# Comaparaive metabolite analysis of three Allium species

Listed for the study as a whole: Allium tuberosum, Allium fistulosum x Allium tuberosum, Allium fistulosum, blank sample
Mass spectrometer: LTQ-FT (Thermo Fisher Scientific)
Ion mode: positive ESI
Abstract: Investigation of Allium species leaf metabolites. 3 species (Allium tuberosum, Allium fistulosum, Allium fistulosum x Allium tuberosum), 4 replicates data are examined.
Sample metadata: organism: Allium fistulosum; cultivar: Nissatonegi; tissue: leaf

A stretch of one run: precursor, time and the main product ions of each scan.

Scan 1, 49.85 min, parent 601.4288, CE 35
Ion m/z | Relative intensity
183.098 | 3
197.134 | 3
203.239 | 5
211.265 | 3
221.068 | 30
237.299 | 3
249.290 | 3
286.312 | 5
287.260 | 5
299.216 | 3
300.348 | 6
301.201 | 9
357.324 | 4
365.385 | 3
367.170 | 4
375.241 | 6
377.212 | 3
385.436 | 4
391.224 | 5
393.421 | 14
399.247 | 3
403.308 | 3
421.342 | 4
425.403 | 3
427.368 | 3
442.356 | 3
443.416 | 4
491.418 | 26
508.265 | 9
509.358 | 40
527.372 | 4
545.458 | 3
564.821 | 6
565.489 | 9
582.580 | 20
583.380 | 100

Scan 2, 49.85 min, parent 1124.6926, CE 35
Ion m/z | Relative intensity
863.579 | 1
864.568 | 2
882.492 | 1
898.802 | 1
899.639 | 2
949.672 | 2
994.648 | 4
995.675 | 7
1037.673 | 2
1038.636 | 4
1062.739 | 1
1065.839 | 57
1066.681 | 100
1067.748 | 6
1080.567 | 1
1095.660 | 1
1096.666 | 4
1105.667 | 10
1106.662 | 28
1107.646 | 2

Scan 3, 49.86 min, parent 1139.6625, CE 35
Ion m/z | Relative intensity
914.463 | 2
1010.555 | 5
1053.595 | 3
1081.589 | 100
1082.628 | 9
1111.583 | 3
1121.636 | 41
1122.636 | 3

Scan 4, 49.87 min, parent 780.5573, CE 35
Ion m/z | Relative intensity
285.121 | 10
297.332 | 24
317.115 | 5
352.274 | 21
374.778 | 11
429.972 | 32
441.303 | 24
452.190 | 4
500.268 | 100
502.613 | 61
516.253 | 9
518.521 | 43
520.301 | 26
580.089 | 12
659.905 | 19
697.015 | 6
734.604 | 19
743.831 | 7
744.464 | 70
749.685 | 7
762.509 | 6

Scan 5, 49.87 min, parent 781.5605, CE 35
Ion m/z | Relative intensity
284.120 | 6
327.654 | 8
411.126 | 11
441.472 | 5
444.477 | 5
460.849 | 17
500.341 | 100
502.011 | 78
502.756 | 23
506.199 | 5
518.237 | 19
520.005 | 10
521.574 | 6
535.142 | 9
537.638 | 20
582.262 | 21
597.605 | 18
598.397 | 5
599.863 | 4
601.588 | 9
602.848 | 11
612.818 | 15
643.993 | 3
645.194 | 25
667.253 | 11
681.093 | 17
698.529 | 5
708.206 | 20
731.565 | 10
735.144 | 5
744.551 | 7
745.896 | 18
749.310 | 12
762.450 | 10
765.390 | 8

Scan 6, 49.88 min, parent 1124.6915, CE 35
Ion m/z | Relative intensity
863.618 | 2
864.505 | 2
899.484 | 1
949.632 | 1
994.544 | 4
995.594 | 8
1037.627 | 2
1038.683 | 4
1062.604 | 2
1065.634 | 58
1066.615 | 100
1067.594 | 6
1095.568 | 2
1096.645 | 4
1105.646 | 13
1106.639 | 29
1107.708 | 1

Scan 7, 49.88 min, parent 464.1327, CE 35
Ion m/z | Relative intensity
145.020 | 4
175.129 | 5
176.894 | 2
179.131 | 3
192.988 | 48
193.925 | 44
195.051 | 83
196.093 | 10
207.053 | 16
208.096 | 32
209.010 | 100
211.170 | 18
213.004 | 6
225.049 | 3
226.986 | 18
239.100 | 3
295.306 | 3
308.308 | 14
323.175 | 5
327.912 | 2
329.769 | 3
337.230 | 3
338.402 | 4
347.419 | 3
355.897 | 9
380.152 | 3
406.297 | 3
407.758 | 3
410.271 | 6
415.354 | 7
419.473 | 6
432.410 | 7
436.476 | 7
442.092 | 6
445.381 | 23
455.465 | 4

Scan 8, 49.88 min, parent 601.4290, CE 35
Ion m/z | Relative intensity
185.102 | 5
203.093 | 7
207.146 | 7
209.154 | 10
221.234 | 35
222.237 | 7
223.266 | 6
233.069 | 5
239.214 | 5
247.195 | 5
263.116 | 4
275.108 | 5
287.273 | 9
300.160 | 5
301.242 | 12
367.359 | 6
375.354 | 5
377.297 | 7
379.299 | 5
390.388 | 4
391.435 | 5
392.402 | 6
393.385 | 16
419.355 | 5
421.315 | 5
435.399 | 5
442.377 | 6
445.472 | 4
453.358 | 5
491.417 | 31
508.582 | 16
509.415 | 39
543.610 | 4
565.480 | 16
582.744 | 40
583.418 | 100

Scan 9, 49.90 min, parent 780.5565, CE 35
Ion m/z | Relative intensity
280.950 | 7
323.795 | 7
326.800 | 4
371.312 | 13
432.467 | 24
444.486 | 24
446.978 | 9
462.074 | 5
500.384 | 48
502.428 | 72
505.762 | 19
510.077 | 16
518.462 | 38
520.298 | 100
597.616 | 7
701.335 | 8
720.640 | 14
734.038 | 36
734.855 | 7
743.509 | 7
756.393 | 24
761.460 | 16
763.137 | 19

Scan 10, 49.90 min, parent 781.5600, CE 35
Ion m/z | Relative intensity
373.098 | 4
459.394 | 7
499.744 | 15
500.583 | 14
501.822 | 40
502.451 | 100
503.597 | 17
518.328 | 31
520.527 | 93
521.363 | 21
580.914 | 8
583.565 | 27
597.449 | 24
598.971 | 4
621.307 | 10
631.559 | 22
640.793 | 4
708.700 | 7
744.644 | 12
762.642 | 18
763.539 | 11

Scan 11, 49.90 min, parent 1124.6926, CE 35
Ion m/z | Relative intensity
863.482 | 1
864.502 | 2
882.576 | 1
899.601 | 2
949.555 | 1
967.549 | 1
994.657 | 4
995.610 | 9
1037.784 | 1
1038.623 | 4
1062.776 | 2
1065.868 | 48
1066.673 | 100
1067.730 | 7
1095.768 | 1
1096.678 | 4
1105.670 | 6
1106.657 | 28
1107.710 | 2

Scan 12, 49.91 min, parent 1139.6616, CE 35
Ion m/z | Relative intensity
1010.577 | 5
1053.696 | 3
1081.597 | 100
1082.595 | 9
1111.603 | 2
1121.565 | 38
1122.732 | 4

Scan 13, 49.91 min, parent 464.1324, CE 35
Ion m/z | Relative intensity
179.080 | 7
191.146 | 7
193.085 | 32
195.047 | 100
196.154 | 5
207.127 | 15
208.247 | 50
209.151 | 60
210.083 | 27
211.130 | 30
213.102 | 13
228.018 | 3
234.846 | 5
244.951 | 4
248.226 | 3
252.724 | 3
260.306 | 5
332.362 | 6
333.700 | 4
337.341 | 3
344.763 | 3
390.724 | 6
405.674 | 5
406.363 | 8
414.757 | 3
422.083 | 8
427.773 | 5
428.410 | 6
432.038 | 5
433.115 | 8
436.426 | 4
443.400 | 3
445.444 | 43
446.488 | 15
449.463 | 3
455.388 | 5

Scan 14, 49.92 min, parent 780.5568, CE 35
Ion m/z | Relative intensity
266.842 | 11
280.908 | 4
282.038 | 8
284.103 | 10
301.198 | 14
343.042 | 5
359.118 | 14
376.296 | 6
399.158 | 8
425.199 | 6
441.042 | 11
443.779 | 30
500.417 | 100
502.266 | 57
507.087 | 7
518.308 | 70
520.356 | 66
548.584 | 35
565.518 | 18
582.329 | 17
597.339 | 6
626.828 | 16
639.731 | 15
682.665 | 8
697.400 | 4
727.678 | 10
733.683 | 20
734.624 | 6
737.542 | 12
744.529 | 23
745.533 | 8
752.784 | 5

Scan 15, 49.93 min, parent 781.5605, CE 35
Ion m/z | Relative intensity
500.336 | 69
501.611 | 79
502.532 | 66
503.536 | 5
507.807 | 11
511.225 | 27
518.408 | 74
519.282 | 8
520.347 | 100
521.246 | 58
583.040 | 15
597.432 | 7
598.526 | 4
691.848 | 11
723.391 | 8
731.846 | 10
734.398 | 6
735.300 | 25
762.560 | 18

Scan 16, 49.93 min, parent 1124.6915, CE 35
Ion m/z | Relative intensity
863.591 | 2
864.580 | 2
881.595 | 1
898.554 | 1
899.602 | 2
949.715 | 1
994.635 | 6
995.607 | 7
1037.673 | 3
1038.694 | 4
1061.604 | 1
1062.604 | 2
1065.673 | 76
1066.654 | 100
1067.656 | 7
1095.678 | 3
1096.741 | 4
1105.611 | 16
1106.651 | 26
1107.714 | 1

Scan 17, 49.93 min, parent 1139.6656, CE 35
Ion m/z | Relative intensity
914.611 | 1
1010.573 | 4
1053.638 | 3
1081.603 | 100
1082.702 | 9
1111.624 | 3
1121.643 | 37
1122.619 | 4

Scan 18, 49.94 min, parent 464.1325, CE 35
Ion m/z | Relative intensity
149.158 | 3
151.011 | 4
179.058 | 4
191.984 | 11
193.045 | 48
195.137 | 98
197.026 | 10
209.008 | 100
210.024 | 10
211.012 | 31
224.798 | 13
226.179 | 9
226.965 | 11
239.026 | 4
252.229 | 8
266.006 | 5
267.064 | 6
268.325 | 4
280.135 | 5
308.863 | 4
330.401 | 5
334.097 | 7
335.334 | 3
337.324 | 8
356.360 | 4
363.312 | 5
376.383 | 5
379.248 | 4
388.691 | 11
407.485 | 26
429.228 | 3
436.444 | 5
445.258 | 56
446.384 | 30
447.915 | 6
455.373 | 4

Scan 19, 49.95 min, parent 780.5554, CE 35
Ion m/z | Relative intensity
268.871 | 28
325.303 | 19
343.242 | 17
371.987 | 8
372.998 | 15
429.164 | 20
433.165 | 31
500.369 | 100
502.510 | 74
506.880 | 48
518.193 | 83
520.335 | 99
557.156 | 14
578.025 | 80
597.662 | 34
617.013 | 41
698.175 | 24
720.633 | 25
722.487 | 33
734.227 | 36
744.808 | 33
747.614 | 9
761.613 | 41
762.771 | 87

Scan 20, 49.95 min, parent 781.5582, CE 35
Ion m/z | Relative intensity
302.819 | 4
320.337 | 8
344.133 | 5
397.201 | 9
413.471 | 4
425.280 | 9
500.458 | 100
502.258 | 90
503.120 | 5
511.539 | 12
518.320 | 63
519.409 | 14
520.313 | 37
521.494 | 34
552.915 | 19
596.338 | 8
597.336 | 12
620.475 | 7
691.074 | 20
712.684 | 11
735.483 | 29
745.444 | 7
749.374 | 19
763.266 | 25
766.020 | 24

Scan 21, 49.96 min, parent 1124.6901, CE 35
Ion m/z | Relative intensity
863.307 | 2
864.417 | 2
898.539 | 1
899.571 | 2
949.637 | 1
994.579 | 5
995.720 | 7
1037.660 | 3
1038.678 | 4
1062.714 | 1
1065.624 | 61
1066.650 | 100
1067.613 | 5
1095.724 | 2
1096.667 | 3
1105.666 | 12
1106.642 | 25
1107.797 | 2

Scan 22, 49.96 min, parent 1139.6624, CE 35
Ion m/z | Relative intensity
914.521 | 1
1010.588 | 5
1053.540 | 2
1081.612 | 100
1082.696 | 10
1111.633 | 4
1121.607 | 40
1122.727 | 4

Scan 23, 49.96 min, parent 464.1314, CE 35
Ion m/z | Relative intensity
166.123 | 4
176.817 | 6
178.977 | 8
181.002 | 4
191.104 | 7
191.926 | 5
193.072 | 45
194.126 | 47
195.076 | 100
196.044 | 12
206.985 | 13
207.945 | 37
209.009 | 66
209.904 | 9
210.999 | 27
213.175 | 6
223.144 | 4
226.956 | 8
251.790 | 3
266.168 | 9
289.798 | 6
307.135 | 6
310.233 | 3
314.811 | 5
377.358 | 4
390.096 | 3
405.137 | 3
406.164 | 4
411.274 | 7
421.146 | 3
429.072 | 3
436.339 | 7
445.407 | 49
446.472 | 17
450.322 | 4
454.325 | 7

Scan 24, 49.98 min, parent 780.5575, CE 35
Ion m/z | Relative intensity
224.052 | 7
269.114 | 2
281.955 | 3
301.184 | 4
341.182 | 3
352.785 | 11
355.182 | 2
430.802 | 5
436.213 | 6
441.289 | 5
443.660 | 6
465.769 | 5
500.367 | 25
502.393 | 100
506.950 | 6
518.304 | 57
520.443 | 15
521.998 | 3
553.328 | 3
573.008 | 6
597.719 | 15
618.631 | 3
697.627 | 5
705.091 | 8
721.789 | 2
733.994 | 12
736.210 | 3
737.337 | 6
744.316 | 14
746.419 | 10
762.590 | 3

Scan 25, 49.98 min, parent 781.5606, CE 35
Ion m/z | Relative intensity
358.302 | 12
429.241 | 13
441.322 | 5
447.981 | 3
500.453 | 73
501.564 | 17
502.508 | 88
503.528 | 18
518.200 | 85
519.322 | 34
520.435 | 100
521.389 | 19
524.208 | 2
541.524 | 16
543.197 | 18
572.593 | 15
584.201 | 3
597.381 | 8
598.242 | 12
669.538 | 22
720.238 | 5
724.881 | 26
733.496 | 6
758.041 | 11
763.162 | 17
764.533 | 12

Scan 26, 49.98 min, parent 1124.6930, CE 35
Ion m/z | Relative intensity
863.568 | 1
864.509 | 2
899.465 | 1
949.270 | 1
994.588 | 3
995.630 | 7
1037.635 | 1
1038.618 | 3
1062.663 | 2
1065.656 | 39
1066.651 | 100
1067.608 | 7
1095.810 | 2
1096.704 | 4
1105.649 | 8
1106.675 | 27
1107.760 | 2

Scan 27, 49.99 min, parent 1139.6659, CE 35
Ion m/z | Relative intensity
879.431 | 1
914.487 | 2
1010.533 | 4
1053.607 | 3
1077.771 | 1
1081.544 | 100
1082.601 | 8
1111.624 | 3
1121.584 | 37
1122.733 | 5

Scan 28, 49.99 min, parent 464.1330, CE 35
Ion m/z | Relative intensity
178.921 | 6
190.953 | 6
193.013 | 46
193.997 | 30
195.109 | 100
207.086 | 7
208.022 | 16
209.010 | 94
209.992 | 8
211.075 | 19
222.141 | 2
227.202 | 4
235.058 | 3
251.051 | 3
252.299 | 5
254.305 | 3
267.301 | 2
267.985 | 4
287.881 | 2
318.362 | 6
320.393 | 7
349.230 | 2
389.393 | 4
401.171 | 3
404.383 | 3
405.386 | 3
406.351 | 4
407.148 | 5
418.388 | 5
419.366 | 2
420.016 | 2
427.277 | 3
445.297 | 32
446.367 | 31
446.970 | 6
454.485 | 4

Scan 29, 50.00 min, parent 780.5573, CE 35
Ion m/z | Relative intensity
297.101 | 60
355.268 | 8
357.115 | 12
359.869 | 27
371.103 | 10
372.159 | 8
407.491 | 13
500.717 | 18
502.459 | 91
503.126 | 13
506.002 | 20
518.143 | 78
520.132 | 18
529.183 | 10
540.270 | 71
559.347 | 100
597.445 | 13
635.640 | 20
712.893 | 8
717.243 | 14
734.689 | 8
743.748 | 85
744.817 | 29

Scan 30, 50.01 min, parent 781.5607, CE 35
Ion m/z | Relative intensity
269.220 | 3
283.349 | 5
307.869 | 7
324.907 | 4
338.087 | 5
404.031 | 5
442.333 | 8
449.459 | 13
451.062 | 22
490.735 | 3
500.216 | 94
501.816 | 11
502.485 | 74
503.657 | 18
518.043 | 66
519.489 | 4
520.310 | 100
521.360 | 17
524.519 | 8
552.224 | 13
553.393 | 21
585.536 | 8
597.362 | 22
598.224 | 9
693.854 | 11
722.749 | 9
726.724 | 7
734.290 | 9
735.331 | 6
745.731 | 8
754.323 | 16
762.386 | 17
763.424 | 29

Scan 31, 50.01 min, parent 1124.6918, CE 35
Ion m/z | Relative intensity
863.446 | 1
864.393 | 2
882.479 | 1
898.573 | 1
899.625 | 1
949.674 | 2
994.594 | 6
995.602 | 6
1037.715 | 2
1038.693 | 4
1062.691 | 2
1065.624 | 61
1066.630 | 100
1067.654 | 7
1095.630 | 2
1096.614 | 4
1105.637 | 14
1106.634 | 24
1107.701 | 2

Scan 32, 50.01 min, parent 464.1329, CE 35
Ion m/z | Relative intensity
179.073 | 4
191.085 | 7
193.085 | 46
194.165 | 46
195.073 | 100
196.047 | 9
197.242 | 6
208.100 | 33
209.024 | 97
209.993 | 20
211.016 | 14
225.982 | 6
227.054 | 10
238.117 | 11
268.066 | 4
307.249 | 8
317.195 | 8
323.222 | 6
324.657 | 19
337.339 | 4
339.140 | 5
357.390 | 5
361.315 | 6
374.367 | 10
377.179 | 4
380.860 | 4
392.736 | 5
401.058 | 6
405.063 | 8
408.804 | 5
431.333 | 9
435.371 | 6
445.505 | 26
446.342 | 28
449.145 | 9
455.015 | 6

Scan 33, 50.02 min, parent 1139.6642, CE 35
Ion m/z | Relative intensity
1010.547 | 4
1053.484 | 3
1081.595 | 100
1082.674 | 6
1111.565 | 2
1121.645 | 39
1122.655 | 2

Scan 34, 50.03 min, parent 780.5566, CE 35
Ion m/z | Relative intensity
277.000 | 15
281.157 | 32
282.083 | 3
298.798 | 13
355.138 | 7
358.830 | 29
372.200 | 7
390.257 | 28
425.736 | 20
430.127 | 25
431.133 | 18
454.312 | 31
500.475 | 100
502.267 | 88
506.388 | 64
518.192 | 30
520.282 | 98
596.788 | 4
597.534 | 25
697.404 | 7
726.118 | 8
734.581 | 18
744.613 | 76
752.622 | 26
762.518 | 26

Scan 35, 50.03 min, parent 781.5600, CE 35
Ion m/z | Relative intensity
309.978 | 10
330.378 | 5
380.235 | 16
409.040 | 15
444.192 | 18
478.457 | 9
500.387 | 91
502.266 | 85
503.519 | 40
508.019 | 3
518.305 | 100
518.963 | 14
520.352 | 87
521.229 | 17
554.309 | 25
576.472 | 44
582.768 | 7
597.329 | 18
600.457 | 3
617.184 | 15
630.811 | 10
661.398 | 22
663.284 | 4
689.504 | 19
707.374 | 5
711.813 | 6
716.717 | 12
718.541 | 6
723.543 | 22
726.037 | 3
748.739 | 6
761.814 | 7
763.166 | 10

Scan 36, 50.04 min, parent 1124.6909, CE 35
Ion m/z | Relative intensity
863.200 | 1
864.246 | 2
899.558 | 2
949.612 | 1
994.858 | 4
995.674 | 6
1037.576 | 2
1038.603 | 4
1062.792 | 1
1065.652 | 39
1066.652 | 100
1067.674 | 5
1095.757 | 1
1096.669 | 2
1105.871 | 10
1106.720 | 21
1107.798 | 2

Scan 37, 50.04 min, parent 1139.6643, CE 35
Ion m/z | Relative intensity
914.594 | 2
1010.532 | 4
1053.631 | 3
1081.613 | 100
1082.614 | 9
1111.547 | 2
1121.625 | 42
1122.757 | 3

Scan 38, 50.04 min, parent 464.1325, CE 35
Ion m/z | Relative intensity
191.153 | 3
192.216 | 9
193.072 | 43
194.184 | 71
195.122 | 100
196.154 | 4
207.061 | 13
208.113 | 21
209.096 | 71
210.754 | 34
225.165 | 6
226.117 | 3
226.990 | 4
236.103 | 5
237.893 | 13
250.128 | 6
267.205 | 7
268.305 | 3
274.806 | 3
284.143 | 4
298.145 | 7
313.285 | 4
325.009 | 4
333.806 | 6
349.305 | 21
390.667 | 3
411.000 | 3
417.844 | 4
421.324 | 5
425.067 | 5
427.247 | 12
427.988 | 5
430.208 | 6
445.387 | 40
446.319 | 19
454.444 | 10

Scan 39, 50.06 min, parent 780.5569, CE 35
Ion m/z | Relative intensity
281.177 | 41
283.126 | 23
284.051 | 35
296.238 | 21
313.337 | 16
344.259 | 16
355.192 | 12
373.959 | 13
435.245 | 22
450.131 | 11
500.312 | 93
500.929 | 7
502.193 | 31
503.874 | 24
518.579 | 16
520.383 | 100
572.406 | 41
596.468 | 46
597.354 | 11
624.553 | 12
663.495 | 14
730.911 | 14
734.381 | 21
739.351 | 62
742.717 | 12
744.461 | 27
761.533 | 13
763.263 | 23

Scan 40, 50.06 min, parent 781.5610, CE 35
Ion m/z | Relative intensity
317.092 | 6
336.958 | 33
346.077 | 4
435.456 | 13
450.136 | 7
500.294 | 100
501.244 | 9
503.532 | 21
506.307 | 22
518.435 | 30
519.443 | 38
520.474 | 87
521.340 | 34
543.240 | 4
559.372 | 6
597.445 | 37
598.569 | 20
622.317 | 20
668.284 | 19
744.646 | 4
745.614 | 14
